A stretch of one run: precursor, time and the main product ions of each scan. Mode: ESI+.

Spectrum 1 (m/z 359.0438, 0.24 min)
- moz=269.0491 y=1000
- moz=359.0435 y=528
- moz=301.0382 y=416
- moz=199.9903 y=353
- moz=204.0237 y=229
- moz=132.0033 y=213
- moz=255.0331 y=195
- moz=257.0487 y=176
- moz=146.0191 y=112
- moz=270.0517 y=87

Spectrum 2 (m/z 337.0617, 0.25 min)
- moz=337.0618 y=1000
- moz=204.0249 y=648
- moz=279.0571 y=626
- moz=132.0033 y=416
- moz=203.0773 y=296
- moz=146.0196 y=281
- moz=178.0092 y=200
- moz=233.0517 y=187
- moz=175.0460 y=186
- moz=138.0539 y=115

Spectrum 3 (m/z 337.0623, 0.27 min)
- moz=337.0616 y=1000
- moz=204.0250 y=758
- moz=279.0569 y=738
- moz=132.0034 y=522
- moz=146.0191 y=446
- moz=203.0773 y=348
- moz=178.0096 y=278
- moz=175.0463 y=236
- moz=233.0515 y=203
- moz=261.0455 y=178

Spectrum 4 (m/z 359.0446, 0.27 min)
- moz=269.0489 y=1000
- moz=359.0430 y=655
- moz=199.9912 y=416
- moz=301.0368 y=407
- moz=132.0034 y=352
- moz=204.0240 y=291
- moz=255.0332 y=240
- moz=257.0478 y=234
- moz=270.0495 y=181
- moz=178.0085 y=121

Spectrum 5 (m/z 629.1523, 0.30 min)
- moz=337.0624 y=1000
- moz=338.0649 y=115
- moz=315.0797 y=101
- moz=204.0257 y=29
- moz=279.0563 y=16
- moz=339.0673 y=15
- moz=247.0670 y=15

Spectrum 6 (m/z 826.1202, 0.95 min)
- moz=622.0273 y=1000
- moz=188.0709 y=383
- moz=623.0294 y=180
- moz=205.0982 y=114
- moz=249.0619 y=68
- moz=189.0735 y=46
- moz=206.1036 y=32
- moz=540.0042 y=23
- moz=624.0304 y=22
- moz=227.0773 y=16

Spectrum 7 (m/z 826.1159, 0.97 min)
- moz=622.0286 y=1000
- moz=188.0716 y=268
- moz=623.0303 y=140
- moz=205.0968 y=113
- moz=624.0374 y=44
- moz=189.0735 y=37
- moz=249.0633 y=29
- moz=540.0051 y=24
- moz=227.0809 y=16
- moz=527.0732 y=12

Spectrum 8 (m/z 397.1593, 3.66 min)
- moz=397.1602 y=1000
- moz=361.1846 y=79
- moz=158.0932 y=20
- moz=175.1180 y=19
- moz=120.0825 y=18
- moz=129.1039 y=11
- moz=84.0458 y=10
- moz=395.1867 y=9

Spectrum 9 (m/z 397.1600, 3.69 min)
- moz=397.1613 y=1000
- moz=361.1851 y=60

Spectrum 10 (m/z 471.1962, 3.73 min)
- moz=471.1977 y=1000
- moz=435.2220 y=93
- moz=436.2207 y=23
- moz=156.0752 y=22
- moz=353.0951 y=18
- moz=468.2238 y=12
- moz=218.0257 y=10
- moz=244.0969 y=10
- moz=132.9879 y=10

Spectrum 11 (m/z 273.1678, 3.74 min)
- moz=273.1667 y=1000
- moz=271.1510 y=248
- moz=153.0219 y=49

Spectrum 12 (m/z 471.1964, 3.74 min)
- moz=471.1981 y=1000
- moz=353.0925 y=112
- moz=435.2231 y=91
- moz=156.0773 y=60
- moz=318.0678 y=44
- moz=311.0814 y=44
- moz=218.0235 y=26
- moz=254.1008 y=26

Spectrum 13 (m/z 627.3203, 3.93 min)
- moz=627.3194 y=1000
- moz=624.0353 y=543
- moz=625.0403 y=107
- moz=569.3136 y=59
- moz=542.0136 y=43

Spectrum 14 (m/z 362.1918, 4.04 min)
- moz=362.1906 y=1000
- moz=338.1715 y=339
- moz=251.0813 y=266

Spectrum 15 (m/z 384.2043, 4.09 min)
- moz=384.2062 y=1000
- moz=133.0853 y=83
- moz=207.0546 y=75

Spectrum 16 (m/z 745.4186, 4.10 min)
- moz=745.4208 y=1000
- moz=743.3436 y=13

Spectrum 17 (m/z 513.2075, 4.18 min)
- moz=513.2076 y=1000
- moz=477.2323 y=71
- moz=510.3105 y=19

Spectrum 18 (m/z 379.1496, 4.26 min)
- moz=379.1496 y=1000
- moz=343.1734 y=64
- moz=344.1765 y=24
- moz=313.2043 y=16

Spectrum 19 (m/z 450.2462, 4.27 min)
- moz=450.2438 y=1000
- moz=447.2328 y=100
- moz=133.0883 y=56
- moz=447.7428 y=44
- moz=359.2459 y=27
- moz=177.1095 y=23
- moz=403.2016 y=20
- moz=233.0706 y=20
- moz=425.7155 y=20
- moz=196.0775 y=19

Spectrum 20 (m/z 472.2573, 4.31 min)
- moz=472.2562 y=1000
- moz=469.2442 y=53
- moz=469.7528 y=51
- moz=133.0874 y=49
- moz=470.2553 y=30
- moz=290.2160 y=20
- moz=177.1137 y=20
- moz=144.0782 y=16
- moz=315.1584 y=15
- moz=469.1662 y=15

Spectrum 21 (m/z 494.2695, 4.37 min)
- moz=491.1588 y=1000
- moz=494.2705 y=905
- moz=492.1631 y=302
- moz=332.2187 y=57
- moz=492.2954 y=56
- moz=491.2558 y=47
- moz=333.0667 y=45
- moz=455.1823 y=43
- moz=133.0857 y=43
- moz=453.1805 y=32

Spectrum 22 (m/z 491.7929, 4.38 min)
- moz=489.1628 y=1000
- moz=490.1661 y=217
- moz=453.1860 y=110
- moz=455.1839 y=43
- moz=454.1906 y=18

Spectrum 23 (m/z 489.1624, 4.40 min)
- moz=489.1638 y=1000
- moz=453.1858 y=92
- moz=455.1843 y=44
- moz=345.1846 y=19
- moz=89.0583 y=18
- moz=454.1914 y=16
- moz=417.2078 y=12
- moz=164.9187 y=11

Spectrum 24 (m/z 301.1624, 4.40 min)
- moz=301.1635 y=1000
- moz=255.1559 y=419
- moz=197.1156 y=73
- moz=256.1626 y=53
- moz=220.8576 y=52
- moz=241.1002 y=41

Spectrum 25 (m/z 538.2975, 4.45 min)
- moz=538.2969 y=1000
- moz=133.0870 y=36
- moz=535.2877 y=35
- moz=89.0619 y=33
- moz=535.7861 y=30
- moz=144.0770 y=22
- moz=209.1180 y=22
- moz=173.0955 y=21
- moz=135.0807 y=17
- moz=177.1109 y=16

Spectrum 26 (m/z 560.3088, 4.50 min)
- moz=560.3090 y=1000
- moz=557.2983 y=46
- moz=558.3015 y=45
- moz=557.7989 y=40
- moz=89.0614 y=36
- moz=144.0779 y=30
- moz=133.0891 y=22
- moz=177.1125 y=21
- moz=387.2138 y=20

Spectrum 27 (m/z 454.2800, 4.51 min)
- moz=454.2796 y=1000
- moz=290.2141 y=657
- moz=308.2218 y=66
- moz=291.2180 y=65
- moz=437.2667 y=58
- moz=135.0798 y=47
- moz=263.0917 y=45
- moz=292.2372 y=43
- moz=436.2703 y=42
- moz=274.2161 y=40

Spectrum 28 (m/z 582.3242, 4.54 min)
- moz=582.3217 y=1000
- moz=144.0782 y=41
- moz=89.0618 y=29
- moz=579.3129 y=29
- moz=579.8120 y=24
- moz=133.0856 y=23
- moz=177.1157 y=23
- moz=580.3289 y=23

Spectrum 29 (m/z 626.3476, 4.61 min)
- moz=623.0313 y=1000
- moz=624.0357 y=312
- moz=626.3459 y=201
- moz=541.0083 y=106
- moz=622.0261 y=41
- moz=540.0065 y=39
- moz=559.0198 y=37
- moz=542.0062 y=33
- moz=478.9927 y=30
- moz=477.0037 y=28

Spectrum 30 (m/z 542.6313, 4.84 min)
- moz=542.6261 y=1000
- moz=509.2166 y=677
- moz=540.6354 y=568
- moz=540.3118 y=521
- moz=144.0784 y=396

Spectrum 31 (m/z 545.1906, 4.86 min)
- moz=545.1881 y=1000
- moz=509.2092 y=90
- moz=369.1657 y=37
- moz=510.2234 y=34
- moz=473.2358 y=34
- moz=133.0871 y=18
- moz=542.9604 y=18
- moz=543.2258 y=17

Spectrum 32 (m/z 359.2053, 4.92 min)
- moz=359.2036 y=1000
- moz=313.1992 y=399
- moz=314.2040 y=147
- moz=255.1572 y=146
- moz=282.9451 y=32

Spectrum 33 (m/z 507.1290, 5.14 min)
- moz=507.1286 y=1000
- moz=471.1552 y=97
- moz=473.1515 y=69
- moz=435.1727 y=23
- moz=474.1522 y=16
- moz=347.1674 y=12

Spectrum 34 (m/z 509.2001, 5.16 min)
- moz=507.1293 y=1000
- moz=113.9641 y=146
- moz=445.1592 y=141
- moz=172.9435 y=118
- moz=345.1521 y=116
- moz=195.9617 y=110
- moz=154.9321 y=102
- moz=136.9232 y=99
- moz=427.1444 y=99
- moz=471.1572 y=86

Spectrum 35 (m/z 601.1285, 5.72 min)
- moz=601.1296 y=1000
- moz=599.1316 y=929
- moz=563.1566 y=109
- moz=565.1646 y=97
- moz=566.1610 y=37

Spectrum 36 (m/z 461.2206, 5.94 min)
- moz=191.1070 y=1000
- moz=205.1229 y=659
- moz=141.0184 y=446
- moz=217.1228 y=361
- moz=287.1998 y=324
- moz=245.1524 y=198
- moz=165.0915 y=112
- moz=149.0595 y=111
- moz=163.0744 y=102
- moz=192.1116 y=101

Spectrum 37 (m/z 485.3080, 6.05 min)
- moz=485.3104 y=1000
- moz=483.2884 y=75
- moz=97.1021 y=51

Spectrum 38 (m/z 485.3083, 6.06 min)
- moz=485.3085 y=1000
- moz=483.2950 y=105

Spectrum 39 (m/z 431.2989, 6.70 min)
- moz=431.2978 y=1000
- moz=373.2255 y=199
- moz=109.1013 y=99
- moz=355.2185 y=56
- moz=311.2995 y=53

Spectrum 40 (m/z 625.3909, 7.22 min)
- moz=622.0286 y=1000
- moz=623.0317 y=272
- moz=540.0074 y=130
- moz=477.9893 y=50
- moz=558.0162 y=39
- moz=475.9927 y=34
- moz=393.9703 y=31
- moz=541.0101 y=25
- moz=455.9863 y=22
- moz=415.9721 y=22

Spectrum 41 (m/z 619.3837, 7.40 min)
- moz=540.0069 y=1000
- moz=477.9887 y=312
- moz=558.0159 y=311
- moz=393.9707 y=210
- moz=475.9915 y=187
- moz=455.9887 y=174
- moz=415.9721 y=142
- moz=413.9762 y=119
- moz=439.3224 y=117
- moz=331.9539 y=108

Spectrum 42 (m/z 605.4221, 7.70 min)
- moz=605.4246 y=1000
- moz=371.1621 y=33
- moz=123.0440 y=31
- moz=299.1388 y=30

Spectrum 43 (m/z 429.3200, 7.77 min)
- moz=429.3189 y=1000
- moz=311.2937 y=296
- moz=312.3001 y=93
- moz=95.0856 y=74
- moz=357.2332 y=63

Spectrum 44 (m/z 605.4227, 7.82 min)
- moz=605.4221 y=1000
- moz=317.2092 y=158
- moz=315.1912 y=126
- moz=355.2209 y=80
- moz=373.2240 y=79
- moz=318.2136 y=66
- moz=337.2018 y=52

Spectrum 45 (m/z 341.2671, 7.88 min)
- moz=341.2669 y=1000
- moz=197.0816 y=48
- moz=209.0797 y=47

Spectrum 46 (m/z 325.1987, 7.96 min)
- moz=186.2229 y=1000
- moz=325.2011 y=725
- moz=184.2059 y=265

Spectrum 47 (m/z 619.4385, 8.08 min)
- moz=540.0056 y=1000
- moz=619.4396 y=868
- moz=477.9899 y=398
- moz=558.0182 y=277
- moz=475.9945 y=241
- moz=455.9858 y=216
- moz=393.9700 y=175
- moz=413.9788 y=132
- moz=331.9550 y=105
- moz=415.9764 y=101

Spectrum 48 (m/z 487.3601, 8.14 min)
- moz=487.3596 y=1000
- moz=375.1721 y=511
- moz=319.1104 y=235
- moz=263.0472 y=172
- moz=376.1777 y=133
- moz=320.1161 y=65
- moz=431.2394 y=57
- moz=319.2657 y=39
- moz=82.9440 y=35
- moz=80.9476 y=32

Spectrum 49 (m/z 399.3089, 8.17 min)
- moz=399.3076 y=1000
- moz=343.2202 y=207
- moz=311.2961 y=80
- moz=95.0861 y=31
- moz=83.0849 y=31
- moz=123.1210 y=23
- moz=217.1065 y=21
- moz=117.9662 y=21

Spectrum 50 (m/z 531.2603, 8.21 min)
- moz=531.2610 y=1000
- moz=361.2320 y=46
- moz=123.0412 y=15
- moz=529.3541 y=14
- moz=375.1700 y=14
- moz=311.1455 y=11
- moz=297.1322 y=10
- moz=517.2828 y=9
- moz=97.0661 y=9
- moz=319.1147 y=8

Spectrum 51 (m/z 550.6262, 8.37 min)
- moz=550.6301 y=1000
- moz=550.5692 y=54
- moz=549.3494 y=44
- moz=549.3802 y=43

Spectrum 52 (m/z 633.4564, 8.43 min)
- moz=633.4568 y=1000
- moz=519.2637 y=31

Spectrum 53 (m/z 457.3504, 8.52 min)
- moz=457.3499 y=1000
- moz=343.2242 y=165
- moz=345.2350 y=55
- moz=344.2253 y=51
- moz=197.0788 y=23
- moz=97.1008 y=21
- moz=419.3517 y=20
- moz=149.1318 y=19

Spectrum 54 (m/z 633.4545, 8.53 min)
- moz=633.4551 y=1000
- moz=345.2364 y=132
- moz=343.2267 y=64
- moz=631.4515 y=62
- moz=346.2384 y=47
- moz=355.2108 y=43
- moz=209.1180 y=42
- moz=344.2242 y=32
- moz=631.3931 y=32
- moz=505.2963 y=32

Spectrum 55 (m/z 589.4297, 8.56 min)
- moz=589.4278 y=1000
- moz=587.5533 y=163
- moz=587.4289 y=76
- moz=325.2086 y=58
- moz=209.0746 y=50

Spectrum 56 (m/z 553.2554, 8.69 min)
- moz=550.6288 y=1000
- moz=553.2537 y=592
- moz=551.6329 y=554
- moz=298.3474 y=53
- moz=419.1787 y=38
- moz=551.3688 y=31
- moz=361.2332 y=23
- moz=209.0760 y=21

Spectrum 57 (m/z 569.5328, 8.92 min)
- moz=569.5341 y=1000
- moz=535.3369 y=253
- moz=567.3507 y=205
- moz=566.6193 y=141
- moz=197.0761 y=107
- moz=317.2505 y=96
- moz=311.2903 y=94
- moz=536.3374 y=94
- moz=99.0638 y=91
- moz=551.5305 y=91

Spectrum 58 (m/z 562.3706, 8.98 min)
- moz=560.1319 y=1000
- moz=559.1306 y=925
- moz=559.4197 y=86
- moz=562.3663 y=74
- moz=80.9470 y=41
- moz=281.1724 y=38
- moz=282.2800 y=37
- moz=310.3125 y=37
- moz=339.2508 y=37
- moz=559.5165 y=27

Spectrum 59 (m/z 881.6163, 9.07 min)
- moz=881.6164 y=1000
- moz=881.4976 y=53

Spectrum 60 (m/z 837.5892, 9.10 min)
- moz=837.5877 y=1000
- moz=443.3112 y=62
- moz=475.3793 y=56
- moz=479.3341 y=45
- moz=341.3013 y=34
- moz=835.5223 y=34

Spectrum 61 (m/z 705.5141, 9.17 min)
- moz=705.5112 y=1000
- moz=184.0725 y=16

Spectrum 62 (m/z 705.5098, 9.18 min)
- moz=705.5139 y=1000
- moz=311.1490 y=40
- moz=702.4869 y=29

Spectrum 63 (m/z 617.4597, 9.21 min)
- moz=617.4590 y=1000
- moz=540.0043 y=315
- moz=558.0161 y=126
- moz=477.9883 y=113
- moz=455.9832 y=80
- moz=475.9936 y=57
- moz=393.9693 y=49
- moz=413.9763 y=48
- moz=415.9714 y=36
- moz=291.9402 y=23

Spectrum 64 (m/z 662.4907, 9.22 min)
- moz=662.4891 y=1000
- moz=311.2929 y=606
- moz=209.0806 y=382
- moz=136.0616 y=298
- moz=153.0524 y=214
- moz=660.4755 y=212
- moz=191.0686 y=199

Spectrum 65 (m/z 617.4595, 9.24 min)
- moz=617.4594 y=1000
- moz=540.0043 y=678
- moz=558.0201 y=241
- moz=477.9902 y=191
- moz=455.9878 y=178
- moz=475.9941 y=173
- moz=393.9719 y=168
- moz=415.9706 y=132
- moz=413.9826 y=119
- moz=351.9653 y=76

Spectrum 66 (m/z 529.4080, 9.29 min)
- moz=529.4065 y=1000
- moz=107.9663 y=37
- moz=184.8904 y=34

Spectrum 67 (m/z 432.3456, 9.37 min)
- moz=120.0818 y=1000
- moz=166.0865 y=403
- moz=121.0828 y=191
- moz=311.2964 y=106
- moz=105.0708 y=67
- moz=209.0751 y=61
- moz=103.0546 y=55
- moz=131.0504 y=55

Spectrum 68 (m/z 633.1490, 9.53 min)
- moz=633.1497 y=1000
- moz=357.0680 y=91
- moz=356.0692 y=45
- moz=223.0649 y=40
- moz=355.0712 y=40
- moz=358.0652 y=30
- moz=285.0109 y=24
- moz=225.0606 y=22
- moz=255.1219 y=20
- moz=373.1060 y=19

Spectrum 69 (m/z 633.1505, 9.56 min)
- moz=633.1490 y=1000
- moz=357.0659 y=84
- moz=223.0637 y=64
- moz=355.0692 y=42
- moz=299.0632 y=39
- moz=356.0695 y=38
- moz=358.0655 y=33
- moz=225.0597 y=31
- moz=300.0657 y=29
- moz=301.0584 y=26

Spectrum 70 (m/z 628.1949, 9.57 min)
- moz=355.0696 y=1000
- moz=223.0641 y=721
- moz=356.0678 y=585
- moz=285.0099 y=467
- moz=299.0592 y=389
- moz=357.0690 y=327
- moz=359.0270 y=250
- moz=266.9999 y=234
- moz=371.1051 y=179
- moz=281.0513 y=169

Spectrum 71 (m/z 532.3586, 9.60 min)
- moz=532.3567 y=1000
- moz=529.4174 y=41
- moz=137.0573 y=33
- moz=473.4038 y=32
- moz=123.0398 y=31

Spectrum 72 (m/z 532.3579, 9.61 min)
- moz=532.3572 y=1000
- moz=529.4182 y=71
- moz=181.0816 y=61
- moz=123.0434 y=60
- moz=184.8908 y=59
- moz=530.4251 y=56
- moz=137.0544 y=51
- moz=179.1077 y=40

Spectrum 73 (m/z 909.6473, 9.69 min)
- moz=909.6460 y=1000
- moz=184.8881 y=38
- moz=395.1990 y=30

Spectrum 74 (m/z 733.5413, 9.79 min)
- moz=733.5426 y=1000
- moz=495.3012 y=23
- moz=284.8120 y=17
- moz=181.0834 y=15
- moz=731.5573 y=15

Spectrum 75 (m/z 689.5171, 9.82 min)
- moz=689.5167 y=1000
- moz=403.2211 y=15
- moz=319.2348 y=14

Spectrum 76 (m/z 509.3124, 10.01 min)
- moz=509.3169 y=1000
- moz=507.3251 y=148
- moz=184.8919 y=133
- moz=254.2473 y=106
- moz=282.2787 y=73
- moz=140.9060 y=69
- moz=209.0807 y=53
- moz=284.8195 y=53

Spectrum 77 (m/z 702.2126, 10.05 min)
- moz=355.0706 y=1000
- moz=299.0611 y=468
- moz=223.0643 y=427
- moz=359.0278 y=421
- moz=356.0718 y=266
- moz=371.0999 y=261
- moz=429.0883 y=258
- moz=285.0100 y=230
- moz=341.0185 y=178
- moz=357.0691 y=164

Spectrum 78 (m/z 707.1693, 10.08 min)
- moz=707.1690 y=1000
- moz=357.0685 y=94
- moz=355.0672 y=68
- moz=123.0396 y=57
- moz=356.0678 y=55
- moz=301.0580 y=45
- moz=223.0643 y=42
- moz=287.0023 y=41
- moz=705.4824 y=40
- moz=299.0804 y=37

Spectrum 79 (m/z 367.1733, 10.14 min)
- moz=284.2959 y=1000
- moz=80.9491 y=619
- moz=285.2982 y=509
- moz=209.0768 y=398
- moz=365.1564 y=227

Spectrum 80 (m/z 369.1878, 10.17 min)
- moz=209.0792 y=1000
- moz=80.9479 y=801
- moz=82.9469 y=731
- moz=237.1097 y=667
- moz=123.0421 y=626
- moz=284.2941 y=602
- moz=137.0578 y=515
- moz=139.0729 y=479
- moz=121.1004 y=444

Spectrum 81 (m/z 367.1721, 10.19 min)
- moz=123.0790 y=1000
- moz=179.0710 y=871
- moz=284.2960 y=833
- moz=123.0405 y=784
- moz=209.0782 y=562
- moz=307.1524 y=469

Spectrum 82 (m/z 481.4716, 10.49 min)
- moz=282.2801 y=1000
- moz=226.2160 y=865
- moz=283.2828 y=205
- moz=227.2211 y=196
- moz=225.2342 y=100
- moz=243.2426 y=91
- moz=299.3088 y=70
- moz=177.0869 y=60
- moz=193.0831 y=58
- moz=123.0413 y=51

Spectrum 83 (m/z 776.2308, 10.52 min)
- moz=355.0704 y=1000
- moz=299.0635 y=415
- moz=371.1019 y=355
- moz=356.0702 y=349
- moz=359.0297 y=332
- moz=223.0640 y=281
- moz=429.0901 y=211
- moz=281.0504 y=181
- moz=285.0083 y=167
- moz=357.0658 y=143

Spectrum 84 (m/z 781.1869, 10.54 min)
- moz=781.1876 y=1000
- moz=299.0619 y=95
- moz=356.0730 y=86
- moz=355.0710 y=77
- moz=357.0669 y=73
- moz=373.0984 y=52
- moz=361.0226 y=51
- moz=281.0520 y=46
- moz=300.0683 y=45
- moz=223.0635 y=39

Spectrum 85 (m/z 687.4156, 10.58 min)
- moz=687.4122 y=1000
- moz=685.4332 y=225
- moz=685.5171 y=106
- moz=209.0796 y=87
- moz=403.1905 y=82
- moz=190.9049 y=76
- moz=211.0935 y=69
- moz=295.1554 y=69
- moz=197.0764 y=64
- moz=139.0721 y=64

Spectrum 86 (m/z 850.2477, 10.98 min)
- moz=355.0706 y=1000
- moz=356.0722 y=379
- moz=359.0284 y=317
- moz=371.1015 y=289
- moz=299.0623 y=265
- moz=429.0881 y=242
- moz=357.0697 y=236
- moz=223.0627 y=175
- moz=341.0162 y=134
- moz=285.0085 y=127

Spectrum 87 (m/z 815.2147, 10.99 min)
- moz=355.0708 y=1000
- moz=299.0626 y=406
- moz=221.0840 y=388
- moz=239.0948 y=377
- moz=356.0668 y=303
- moz=281.0520 y=267
- moz=149.0459 y=253
- moz=285.0147 y=220
- moz=357.0690 y=210
- moz=359.0313 y=180

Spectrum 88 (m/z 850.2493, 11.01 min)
- moz=355.0694 y=1000
- moz=371.1012 y=366
- moz=356.0695 y=329
- moz=299.0628 y=323
- moz=359.0267 y=266
- moz=357.0682 y=241
- moz=281.0507 y=229
- moz=429.0916 y=206
- moz=223.0638 y=200
- moz=285.0094 y=198

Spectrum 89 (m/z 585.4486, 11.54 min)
- moz=585.4503 y=1000
- moz=123.0411 y=186
- moz=223.0920 y=119
- moz=329.1608 y=100
- moz=197.0810 y=96
- moz=221.1118 y=95
- moz=583.2684 y=88
- moz=137.0593 y=83
- moz=251.1243 y=82
- moz=307.1482 y=80

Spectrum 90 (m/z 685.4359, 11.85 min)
- moz=685.4354 y=1000

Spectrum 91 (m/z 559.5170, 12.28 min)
- moz=559.5157 y=1000
- moz=181.0843 y=83
- moz=123.0422 y=62
- moz=197.0775 y=59
- moz=209.0799 y=42
- moz=557.3964 y=36
- moz=255.1237 y=34
- moz=195.0988 y=34
- moz=557.4412 y=33
- moz=239.0880 y=29

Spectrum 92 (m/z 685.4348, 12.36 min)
- moz=685.4350 y=1000
- moz=359.0307 y=119
- moz=355.0673 y=76
- moz=237.1148 y=75
- moz=251.1230 y=75
- moz=255.1189 y=67
- moz=195.0963 y=63
- moz=239.0968 y=62
- moz=429.0927 y=57
- moz=179.0701 y=56

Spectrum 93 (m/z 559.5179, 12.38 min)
- moz=559.5178 y=1000
- moz=137.0580 y=104
- moz=181.0828 y=101
- moz=209.0781 y=85
- moz=123.0417 y=77
- moz=557.2847 y=72
- moz=158.9647 y=67
- moz=211.1005 y=64
- moz=179.0682 y=54
- moz=195.0992 y=53

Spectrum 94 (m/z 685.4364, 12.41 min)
- moz=685.4388 y=1000
- moz=683.4433 y=89
- moz=683.6326 y=88
- moz=123.0408 y=78
- moz=329.1544 y=77
- moz=195.0973 y=73
- moz=313.1654 y=70
- moz=251.1267 y=68
- moz=197.0775 y=67
- moz=211.0940 y=63

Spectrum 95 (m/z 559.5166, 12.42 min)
- moz=559.5172 y=1000
- moz=123.0434 y=102
- moz=181.0835 y=97
- moz=209.0811 y=75
- moz=195.0982 y=69
- moz=255.1198 y=54
- moz=237.1080 y=42
- moz=223.0993 y=41
- moz=427.2282 y=41
- moz=283.1133 y=39

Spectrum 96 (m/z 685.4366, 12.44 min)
- moz=685.4356 y=1000
- moz=197.0779 y=118
- moz=123.0416 y=116
- moz=311.1467 y=104
- moz=267.1241 y=90
- moz=209.0791 y=85
- moz=181.0842 y=76
- moz=323.1471 y=75
- moz=193.0870 y=72
- moz=255.1250 y=63

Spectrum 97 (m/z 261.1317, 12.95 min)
- moz=261.1325 y=1000
- moz=259.1167 y=68
- moz=189.0950 y=61
- moz=161.0944 y=58
- moz=177.0858 y=41
- moz=123.0458 y=36

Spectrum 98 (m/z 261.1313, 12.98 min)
- moz=261.1312 y=1000

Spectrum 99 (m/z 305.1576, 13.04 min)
- moz=305.1573 y=1000
- moz=303.1470 y=198
- moz=212.2354 y=92
- moz=167.9951 y=61
- moz=80.9463 y=55

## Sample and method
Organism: Homo sapiens
Acquired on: maXis
Preparation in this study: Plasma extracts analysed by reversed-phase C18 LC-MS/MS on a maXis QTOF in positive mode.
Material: blood plasma
Method: C18 reversed phase, positive mode, maXis QTOF
Study: ONR - Human-Plasma - QTOF
Tags: human, plasma
Repository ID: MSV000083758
